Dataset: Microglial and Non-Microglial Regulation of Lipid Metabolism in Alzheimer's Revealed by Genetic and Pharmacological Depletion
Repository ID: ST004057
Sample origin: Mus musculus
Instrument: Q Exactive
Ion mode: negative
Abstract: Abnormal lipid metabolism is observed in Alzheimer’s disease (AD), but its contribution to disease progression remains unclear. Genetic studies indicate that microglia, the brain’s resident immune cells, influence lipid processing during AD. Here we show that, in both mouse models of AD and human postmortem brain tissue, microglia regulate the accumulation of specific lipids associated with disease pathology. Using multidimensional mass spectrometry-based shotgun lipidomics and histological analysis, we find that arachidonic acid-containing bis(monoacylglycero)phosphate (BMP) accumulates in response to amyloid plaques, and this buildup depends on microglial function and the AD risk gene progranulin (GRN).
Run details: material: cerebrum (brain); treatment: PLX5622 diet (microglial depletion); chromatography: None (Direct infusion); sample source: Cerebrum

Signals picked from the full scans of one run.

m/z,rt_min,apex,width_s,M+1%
892.530,0.98,1.9e4,10,-
596.469,0.98,1.9e4,10,-
781.531,0.99,2.2e4,9,-
812.539,1.00,4.7e4,4,-
594.961,1.00,4.0e4,32,-
734.469,1.00,3.8e4,5,-
678.463,1.00,2.9e4,9,-
786.563,1.00,1.9e4,11,-
796.483,1.00,1.9e4,8,-
927.934,1.00,1.6e4,5,-
684.539,1.01,2.4e4,4,-
744.951,1.01,1.6e4,13,-
718.464,1.03,2.8e4,16,-
776.558,1.03,2.6e4,6,-
801.402,1.03,2.3e4,18,-
774.527,1.03,1.7e4,14,-
859.471,1.03,1.6e4,12,-
694.356,1.04,2.1e4,20,-
856.534,1.04,1.7e4,7,-
559.289,1.06,3.0e4,16,-
772.396,1.06,2.2e4,14,-
742.385,1.06,2.0e4,18,-
812.443,1.06,1.9e4,9,-
711.978,1.06,1.8e4,8,-
555.221,1.06,1.8e4,10,-
567.533,1.06,1.5e4,7,-
727.373,1.07,1.7e5,75,27
812.541,1.07,5.9e4,8,-
632.328,1.07,5.7e4,39,39
786.391,1.07,5.5e4,8,-
943.538,1.07,3.3e4,7,-
555.293,1.07,3.2e4,17,-
855.499,1.07,2.6e4,10,-
942.924,1.07,2.5e4,4,-
553.278,1.07,1.7e4,12,-
557.263,1.07,1.7e4,6,-
700.498,1.07,1.6e4,3,-
572.307,1.08,1.3e6,73,29
602.317,1.08,3.4e5,62,-
658.380,1.08,2.1e5,73,-
756.380,1.08,2.0e5,86,-
629.373,1.08,1.5e5,70,-
857.465,1.08,1.3e5,9,-
887.476,1.08,6.6e4,58,54
828.458,1.08,4.4e4,19,-
721.335,1.08,3.6e4,12,52
646.360,1.08,2.8e4,4,-
758.386,1.08,2.6e4,8,-
729.454,1.08,2.4e4,5,-
749.478,1.08,2.3e4,6,-
581.513,1.08,2.3e4,8,-
818.532,1.08,2.3e4,3,-
689.393,1.08,2.2e4,14,-
958.919,1.08,2.0e4,19,-
613.385,1.08,1.9e4,12,-
604.324,1.08,1.8e4,8,-
729.542,1.08,1.8e4,15,-
746.486,1.08,1.6e4,5,-
565.518,1.08,1.6e4,14,-
587.369,1.08,1.6e4,12,-
604.313,1.09,3.7e4,9,-
678.407,1.11,1.9e4,5,-
748.485,1.17,6.9e4,2,-
723.978,1.17,4.3e4,4,-
834.567,1.17,2.5e4,4,-
678.462,1.17,2.2e4,4,-
728.009,1.18,4.9e4,6,-
722.970,1.18,2.8e4,3,-
746.970,1.18,2.3e4,7,-
771.978,1.18,2.1e4,12,-
796.484,1.18,1.7e4,4,-
729.561,1.22,1.7e4,7,-
812.540,1.24,5.2e4,9,-
618.329,1.26,1.9e4,17,-
678.400,1.29,2.3e4,5,-
680.954,1.32,1.8e4,7,-
825.930,1.32,1.6e4,5,-
726.369,1.33,4.2e5,86,-
628.369,1.33,4.1e5,73,-
603.321,1.33,1.0e5,75,-
757.383,1.33,9.2e4,75,-
827.455,1.33,8.0e4,18,-
659.383,1.33,7.9e4,27,-
574.313,1.33,7.9e4,71,-
858.468,1.33,5.8e4,62,-
771.392,1.33,5.5e4,49,-
688.390,1.33,5.3e4,46,-
812.539,1.33,4.8e4,6,-
630.376,1.33,3.3e4,34,-
838.539,1.33,3.3e4,18,-
749.530,1.33,3.0e4,9,-
917.486,1.33,2.4e4,6,-
733.413,1.33,2.4e4,9,-
732.479,1.33,2.3e4,4,-
787.394,1.33,2.3e4,5,-
861.592,1.33,2.0e4,15,-
640.263,1.33,1.9e4,9,-
892.642,1.33,1.9e4,8,-
725.936,1.33,1.9e4,5,-
745.556,1.33,1.7e4,5,-
958.919,1.33,1.7e4,7,-
586.349,1.33,1.6e4,9,-
907.532,1.33,1.6e4,12,-
660.551,1.33,1.6e4,6,-
659.285,1.33,1.6e4,5,-
654.289,1.33,1.6e4,10,-
867.505,1.33,1.5e4,6,-
796.511,1.36,1.6e4,13,-
678.402,1.38,2.7e4,7,-
776.557,1.39,2.0e4,11,-
714.497,1.40,1.7e4,15,-
722.451,1.44,2.7e4,6,-
812.538,1.48,3.4e4,8,-
660.386,1.49,1.6e4,27,-
834.565,1.50,1.7e4,5,-
780.528,1.52,1.6e4,3,-
678.402,1.55,2.2e4,13,-
762.999,1.55,2.2e4,7,-
771.978,1.56,1.5e4,14,-
825.930,1.57,1.6e4,17,-
880.608,1.57,1.6e4,10,-
812.541,1.60,4.5e4,8,-
822.541,1.60,1.7e4,4,-
651.405,1.61,2.1e4,4,-
776.557,1.61,1.8e4,9,-
776.557,1.70,3.2e4,4,-
695.260,1.71,1.6e4,6,-
812.533,1.76,3.8e4,9,-
768.954,1.76,1.6e4,30,-
776.556,1.78,2.3e4,4,-
880.506,1.78,1.6e4,22,-
678.463,1.79,2.3e4,15,-
782.432,1.79,2.2e4,53,-
729.561,1.79,1.6e4,12,-
958.918,1.84,1.6e4,5,-
812.541,1.87,4.7e4,27,-
861.547,1.87,3.7e4,8,-
910.936,1.87,2.6e4,5,-
691.526,1.87,2.6e4,5,-
942.805,1.87,2.6e4,7,-
665.350,1.87,2.5e4,3,-
796.483,1.87,1.7e4,13,94
840.530,1.87,1.7e4,4,-
633.331,1.87,1.7e4,8,-
986.931,1.87,1.6e4,16,-
758.469,1.88,1.7e4,3,-
997.825,1.90,1.7e4,7,-
892.616,1.92,2.6e4,17,-
678.402,1.92,2.4e4,17,-
780.527,1.92,2.0e4,8,-
660.551,1.92,1.8e4,18,-
744.553,1.93,3.3e4,13,-
776.557,1.93,2.7e4,11,-
678.462,1.94,2.0e4,6,-
785.488,1.94,1.9e4,7,-
725.994,1.97,3.5e4,4,-
774.496,1.98,1.5e4,13,-
726.542,1.99,7.6e4,35,-
834.567,2.00,1.9e4,6,-
971.940,2.01,1.6e4,7,-
997.825,2.04,1.6e4,5,-
779.576,2.08,1.8e4,9,-
785.489,2.08,1.8e4,24,-
788.522,2.08,1.8e4,16,-
778.573,2.12,3.2e4,3,-
775.933,2.12,2.9e4,4,-
790.937,2.12,2.7e4,64,-
713.994,2.12,2.3e4,11,-
678.463,2.12,2.1e4,8,-
599.319,2.12,1.9e4,31,-
641.273,2.12,1.6e4,44,-
742.938,2.13,4.4e4,8,-
812.540,2.13,3.7e4,5,-
780.528,2.13,2.2e4,2,53
564.534,2.13,1.9e4,39,-
701.529,2.13,1.7e4,25,-
880.507,2.17,1.7e4,10,-
836.941,2.17,1.7e4,43,-
680.955,2.18,2.4e4,18,-
812.541,2.19,4.1e4,4,-
624.951,2.19,3.0e4,60,-
560.453,2.21,2.2e4,7,-
748.523,2.21,6.3e4,9,54
812.537,2.21,4.5e4,9,-
789.476,2.21,3.4e4,29,-
617.330,2.21,1.8e4,34,-
665.271,2.21,1.7e4,35,-
667.942,2.21,1.6e4,12,-
631.345,2.21,1.6e4,7,-
727.545,2.22,3.0e4,20,-
725.994,2.22,2.8e4,8,-
788.522,2.22,2.0e4,3,-
743.540,2.22,1.9e4,43,-
968.845,2.22,1.6e4,9,-
553.278,2.22,1.6e4,12,-
771.429,2.22,1.6e4,9,-
567.949,2.23,2.1e4,29,-
599.362,2.23,1.6e4,22,-
617.945,2.24,1.7e4,38,-
723.978,2.26,2.6e4,24,-
772.484,2.28,4.0e4,18,-
771.476,2.28,2.4e4,13,63
712.483,2.28,1.7e4,12,-
764.522,2.28,4.0e4,35,-
754.573,2.28,2.2e4,4,55
678.463,2.28,2.1e4,3,-
789.526,2.28,1.9e4,9,-
777.509,2.28,1.9e4,46,-
850.548,2.28,1.8e4,20,-
600.511,2.28,1.8e4,9,-
893.619,2.28,1.6e4,11,-
892.531,2.28,1.6e4,9,-
861.592,2.28,1.6e4,4,-
880.509,2.29,1.8e4,17,-
913.528,2.32,2.1e4,17,-
660.551,2.33,2.2e4,8,-
766.537,2.34,1.9e5,35,46
673.392,2.34,1.6e5,24,33
749.477,2.34,1.1e5,24,-
643.381,2.34,1.1e5,20,34
775.545,2.34,8.9e4,22,40
904.616,2.34,8.8e4,8,-
750.542,2.34,8.1e4,23,51
703.402,2.34,7.7e4,23,38
759.463,2.34,6.4e4,23,-
609.948,2.34,5.7e4,15,-
748.524,2.34,5.3e4,12,-
557.308,2.34,5.0e4,82,-
812.540,2.34,4.5e4,12,-
806.545,2.34,3.9e4,23,-
776.507,2.34,3.9e4,10,-
808.568,2.34,3.8e4,4,-
624.278,2.34,3.4e4,10,-
834.485,2.34,3.1e4,64,-
798.535,2.34,2.7e4,26,-
973.549,2.34,2.4e4,10,-
569.308,2.34,2.2e4,17,-
759.938,2.34,2.2e4,19,-
659.285,2.34,2.0e4,41,-
703.192,2.34,2.0e4,23,-
821.543,2.34,2.0e4,7,56
858.925,2.34,2.0e4,20,-
834.568,2.34,2.0e4,5,-
861.231,2.34,1.9e4,15,-
908.922,2.34,1.9e4,57,-
790.479,2.34,1.9e4,19,-
774.496,2.34,1.9e4,14,-
754.440,2.34,1.9e4,4,-
564.341,2.34,1.8e4,20,-
640.263,2.34,1.8e4,13,-
769.532,2.34,1.7e4,11,-
786.563,2.34,1.6e4,21,-
876.621,2.34,1.6e4,7,-
711.475,2.34,1.6e4,13,-
771.476,2.34,1.5e4,5,-
954.839,2.34,1.5e4,12,-
948.838,2.35,5.2e4,23,21
688.480,2.35,5.0e4,46,-
659.945,2.35,4.7e4,47,-
735.476,2.35,4.4e4,22,102
598.359,2.35,4.2e4,48,-
726.499,2.35,4.2e4,7,-
675.939,2.35,3.4e4,31,-
788.522,2.35,3.2e4,4,-
917.853,2.35,3.1e4,5,-
807.499,2.35,2.8e4,4,-
613.300,2.35,2.8e4,10,-
784.985,2.35,2.7e4,12,-
713.491,2.35,2.7e4,19,-
925.923,2.35,2.5e4,15,-
751.503,2.35,2.5e4,7,-
655.549,2.35,2.4e4,19,-
856.928,2.35,2.0e4,4,-
762.999,2.35,1.9e4,14,-
585.377,2.35,1.8e4,13,-
588.322,2.35,1.8e4,11,-
664.425,2.35,1.8e4,25,-
660.446,2.35,1.6e4,20,-
574.955,2.35,1.6e4,15,-
826.514,2.35,1.5e4,5,-
749.993,2.35,6.5e4,16,-
642.944,2.35,6.4e4,13,-
739.001,2.35,4.8e4,21,-
747.477,2.35,4.5e4,12,-
576.952,2.35,4.4e4,13,-
728.009,2.35,3.2e4,7,-
709.941,2.35,2.8e4,31,-
759.977,2.35,2.2e4,5,-
569.250,2.35,1.5e4,17,-
825.930,2.36,3.3e4,5,-
712.484,2.36,2.2e4,6,-
626.949,2.39,2.9e4,39,-
625.942,2.40,3.0e4,30,-
575.946,2.40,2.4e4,5,-
643.445,2.40,2.0e4,20,-
592.947,2.42,5.6e4,34,-
958.918,2.42,2.2e4,13,-
734.469,2.42,1.7e4,19,-
700.525,2.47,3.1e4,20,-
710.468,2.47,1.8e4,14,-
890.929,2.47,1.5e4,9,-
780.528,2.48,1.8e4,5,-
672.459,2.48,1.6e4,4,-
774.542,2.49,1.5e5,23,-
742.537,2.49,4.2e4,28,-
792.542,2.49,3.6e4,10,-
957.786,2.49,3.0e4,16,-
796.541,2.49,2.9e4,9,-
765.524,2.49,2.7e4,8,-
907.531,2.49,2.5e4,5,-
768.544,2.49,2.3e4,14,-
789.526,2.49,1.8e4,7,-
861.592,2.49,1.8e4,9,-
826.514,2.49,1.6e4,8,-
844.560,2.49,1.6e4,11,-
717.525,2.49,1.5e4,25,-
794.567,2.49,2.2e4,9,-
586.495,2.49,1.6e4,15,-
587.319,2.50,5.0e4,45,-
834.580,2.51,6.9e4,9,-
748.524,2.51,5.1e4,3,-
716.521,2.51,3.2e4,20,-
944.541,2.51,2.0e4,6,-
997.825,2.51,1.7e4,7,-
643.445,2.56,1.6e4,4,-
822.576,2.61,1.7e4,9,-
770.527,2.61,1.7e4,4,-
764.469,2.61,1.6e4,17,-
749.492,2.62,4.4e4,18,-
640.263,2.62,1.8e4,5,-
942.924,2.63,3.4e4,21,-
564.278,2.63,2.7e4,19,-
584.949,2.64,2.8e4,6,-
580.961,2.65,2.9e4,34,-
982.840,2.66,3.3e5,45,-
567.272,2.66,4.1e4,19,35
690.943,2.66,3.8e4,58,-
720.857,2.66,3.6e4,62,-
725.936,2.66,3.3e4,46,-
588.322,2.66,1.9e4,19,-
807.548,2.66,1.6e4,5,-
856.507,2.66,1.6e4,16,-
782.492,2.66,1.5e4,26,-
724.945,2.67,2.0e4,15,-
756.934,2.67,1.9e4,17,-
777.561,2.68,2.0e4,20,-
925.923,2.68,1.5e4,10,-
916.849,2.69,1.7e5,22,-
983.844,2.69,6.2e4,45,-
749.993,2.69,6.1e4,21,-
736.483,2.69,5.5e4,12,-
738.500,2.69,4.9e4,10,-
882.847,2.69,4.0e4,17,-
976.927,2.69,3.8e4,19,-
747.477,2.69,3.7e4,16,-
842.931,2.69,3.4e4,23,-
725.490,2.69,3.3e4,12,-
773.993,2.69,3.2e4,19,-
875.926,2.69,2.5e4,21,-
678.463,2.69,2.2e4,20,-
685.543,2.69,2.2e4,21,-
686.855,2.69,2.0e4,28,-
617.945,2.69,2.0e4,13,-
986.932,2.69,1.9e4,12,-
558.312,2.69,1.8e4,14,-
574.955,2.69,1.7e4,24,-
699.315,2.69,1.7e4,6,-
880.509,2.69,1.6e4,13,-
734.469,2.69,1.6e4,14,-
835.585,2.72,3.7e4,19,-
560.959,2.72,1.9e4,14,-
808.929,2.72,1.8e4,3,-
880.568,2.73,1.9e4,15,-
809.571,2.73,1.8e4,19,-
729.561,2.73,1.8e4,12,-
838.539,2.74,2.1e4,27,-
584.355,2.74,1.9e4,44,-
884.599,2.74,1.7e4,20,-
954.839,2.74,1.6e4,11,-
809.935,2.75,1.8e4,15,-
610.449,2.75,1.7e4,26,-
689.393,2.76,1.6e4,6,-
748.474,2.76,2.7e5,21,-
834.580,2.76,7.8e4,18,-
812.540,2.76,4.1e4,7,-
876.934,2.76,3.1e4,25,-
729.454,2.76,2.7e4,18,41
643.289,2.76,2.4e4,24,-
758.531,2.76,1.8e4,14,-
789.525,2.76,1.7e4,25,-
567.948,2.77,2.1e4,12,-
892.616,2.77,2.0e4,13,-
587.216,2.77,1.7e4,9,-
762.999,2.77,1.7e4,4,-
748.523,2.79,5.9e4,17,-
684.539,2.79,4.3e4,42,-
776.557,2.79,3.3e4,7,-
678.402,2.79,2.3e4,21,-
665.271,2.79,1.8e4,21,-
774.496,2.79,1.6e4,16,-
